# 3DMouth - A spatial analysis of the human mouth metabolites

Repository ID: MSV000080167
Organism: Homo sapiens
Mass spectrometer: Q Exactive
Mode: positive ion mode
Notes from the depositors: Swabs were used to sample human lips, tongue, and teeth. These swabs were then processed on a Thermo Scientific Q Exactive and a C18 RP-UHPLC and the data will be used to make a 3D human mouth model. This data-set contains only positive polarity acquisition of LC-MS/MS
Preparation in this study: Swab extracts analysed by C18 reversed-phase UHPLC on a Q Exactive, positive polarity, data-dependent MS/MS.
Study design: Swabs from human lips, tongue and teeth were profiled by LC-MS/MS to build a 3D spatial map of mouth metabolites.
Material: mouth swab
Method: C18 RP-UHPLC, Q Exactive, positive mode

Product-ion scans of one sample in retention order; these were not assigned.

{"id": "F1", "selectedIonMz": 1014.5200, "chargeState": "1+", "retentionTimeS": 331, "mzs": [83.0497, 89.0602, 101.0601, 109.0663, 111.0456, 113.0599, 127.0753, 129.0563, 133.0877, 137.0596, 155.0701, 156.0757, 173.0807, 174.0869, 199.0966, 217.1068, 218.1138, 261.1329, 389.1797, 433.2070, 997.4818, 998.4948], "intensities": [7, 5, 3, 2, 16, 2, 5, 4, 2, 4, 100, 9, 30, 2, 4, 21, 2, 6, 4, 6, 3, 2]}

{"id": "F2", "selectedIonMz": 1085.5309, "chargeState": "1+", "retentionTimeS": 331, "mzs": [83.0496, 89.0601, 101.0612, 109.0664, 111.0443, 113.0612, 127.0754, 129.0546, 137.0597, 155.0701, 156.0735, 173.0807, 174.0867, 185.0834, 199.0964, 217.1068, 218.1135, 261.1329, 345.1543, 389.1802, 401.1801, 433.2069], "intensities": [9, 7, 3, 2, 21, 2, 5, 7, 4, 100, 10, 31, 3, 3, 4, 24, 3, 7, 2, 6, 5, 7]}

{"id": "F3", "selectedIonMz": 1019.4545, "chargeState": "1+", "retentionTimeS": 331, "mzs": [89.0611, 107.0711, 111.0456, 116.1442, 127.0766, 133.0877, 155.0700, 155.9680, 173.0832, 200.2371, 201.2425, 217.1103, 219.0797, 233.0948, 279.9021, 1019.4658], "intensities": [1, 1, 5, 2, 2, 1, 21, 2, 7, 80, 2, 6, 6, 2, 1, 100]}

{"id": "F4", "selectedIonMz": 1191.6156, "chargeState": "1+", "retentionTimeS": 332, "mzs": [83.0497, 101.0612, 111.0443, 123.0806, 127.0754, 129.0547, 149.0709, 155.0702, 156.0736, 173.0807, 174.0845, 199.0966, 217.1069, 218.1103, 261.1331, 271.1437, 327.2065, 389.1809, 433.2068, 821.3792, 865.4050, 866.4084], "intensities": [7, 2, 15, 21, 4, 4, 9, 100, 8, 21, 2, 4, 22, 2, 3, 12, 5, 4, 7, 2, 13, 6]}

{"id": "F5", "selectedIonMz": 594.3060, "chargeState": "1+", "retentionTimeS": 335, "mzs": [83.0497, 89.0599, 99.0443, 101.0600, 102.0631, 103.0757, 111.0443, 127.0753, 129.0546, 155.0701, 156.0735, 173.0807, 199.0963, 208.1014, 217.1068, 218.1099, 261.1329, 270.3150, 317.1592, 433.2068, 533.2582, 534.2621], "intensities": [7, 2, 3, 57, 3, 2, 15, 5, 3, 100, 11, 16, 2, 5, 19, 3, 4, 5, 5, 3, 25, 8]}

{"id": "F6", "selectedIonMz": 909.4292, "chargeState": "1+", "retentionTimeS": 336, "mzs": [83.0505, 83.0862, 101.0612, 111.0443, 113.0598, 127.0754, 129.0547, 137.0614, 155.0702, 156.0736, 173.0808, 174.0843, 199.0964, 217.1069, 218.1138, 261.1330, 389.1803, 415.1948, 433.2060, 434.2107, 649.3040, 865.4064], "intensities": [8, 2, 2, 18, 2, 6, 5, 2, 100, 8, 26, 3, 5, 22, 2, 5, 5, 2, 8, 2, 2, 2]}

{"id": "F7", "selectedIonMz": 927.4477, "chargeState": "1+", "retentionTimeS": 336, "mzs": [83.0497, 83.0861, 101.0600, 111.0443, 127.0755, 129.0547, 137.0598, 155.0701, 156.0736, 173.0807, 174.0841, 199.0961, 217.1068, 218.1101, 219.0764, 261.1329, 389.1804, 401.1810, 433.2065, 434.2100, 605.2778, 649.3047], "intensities": [6, 2, 3, 19, 4, 6, 2, 100, 10, 30, 3, 6, 29, 4, 3, 8, 8, 2, 14, 4, 2, 4]}

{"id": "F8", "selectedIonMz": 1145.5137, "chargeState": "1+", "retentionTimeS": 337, "mzs": [83.0497, 111.0443, 127.0754, 129.0547, 155.0701, 156.0736, 173.0808, 175.0500, 199.0964, 201.0657, 217.1069, 218.1103, 219.0762, 220.0796, 261.1329, 263.1024, 281.1126, 325.1390, 389.1799, 433.2063, 435.1741, 649.3049], "intensities": [7, 19, 4, 5, 100, 8, 26, 3, 4, 2, 29, 3, 37, 5, 6, 4, 3, 3, 5, 11, 3, 4]}

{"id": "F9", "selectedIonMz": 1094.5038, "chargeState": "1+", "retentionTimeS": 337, "mzs": [83.0497, 107.0706, 111.0443, 129.0546, 149.0709, 155.0701, 156.0736, 173.0808, 175.0501, 175.0870, 193.0970, 213.1021, 217.1069, 219.0762, 231.1127, 241.0967, 259.1074, 261.1336, 303.1335, 323.1136, 365.1703, 433.2065], "intensities": [6, 5, 24, 5, 32, 100, 8, 27, 7, 8, 25, 7, 31, 35, 8, 7, 32, 6, 7, 6, 15, 8]}

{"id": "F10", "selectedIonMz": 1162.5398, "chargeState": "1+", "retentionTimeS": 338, "mzs": [83.0497, 101.0601, 107.0706, 111.0442, 127.0754, 129.0547, 155.0701, 156.0735, 173.0808, 199.0964, 217.1068, 218.1101, 219.0762, 220.0795, 261.1329, 263.1022, 281.1129, 325.1386, 389.1801, 433.2063, 435.1749, 649.3060], "intensities": [7, 2, 3, 17, 4, 5, 100, 8, 26, 3, 30, 3, 37, 4, 6, 3, 4, 3, 5, 12, 3, 4]}

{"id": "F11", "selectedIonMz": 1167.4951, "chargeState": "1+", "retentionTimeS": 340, "mzs": [155.0704, 173.0835, 193.7791, 216.9557, 217.1103, 219.0786, 520.3383, 694.0289, 1167.4924], "intensities": [20, 3, 2, 2, 3, 7, 3, 3, 100]}

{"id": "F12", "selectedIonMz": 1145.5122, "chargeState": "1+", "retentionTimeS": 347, "mzs": [83.0496, 101.0600, 107.0704, 111.0442, 127.0753, 129.0546, 155.0700, 156.0733, 173.0806, 199.0962, 217.1067, 218.1100, 219.0760, 220.0793, 261.1327, 263.1021, 281.1125, 325.1387, 389.1800, 433.2061, 435.1746, 649.3056], "intensities": [7, 3, 3, 19, 5, 5, 100, 8, 26, 4, 30, 3, 39, 4, 6, 4, 4, 5, 5, 10, 3, 4]}
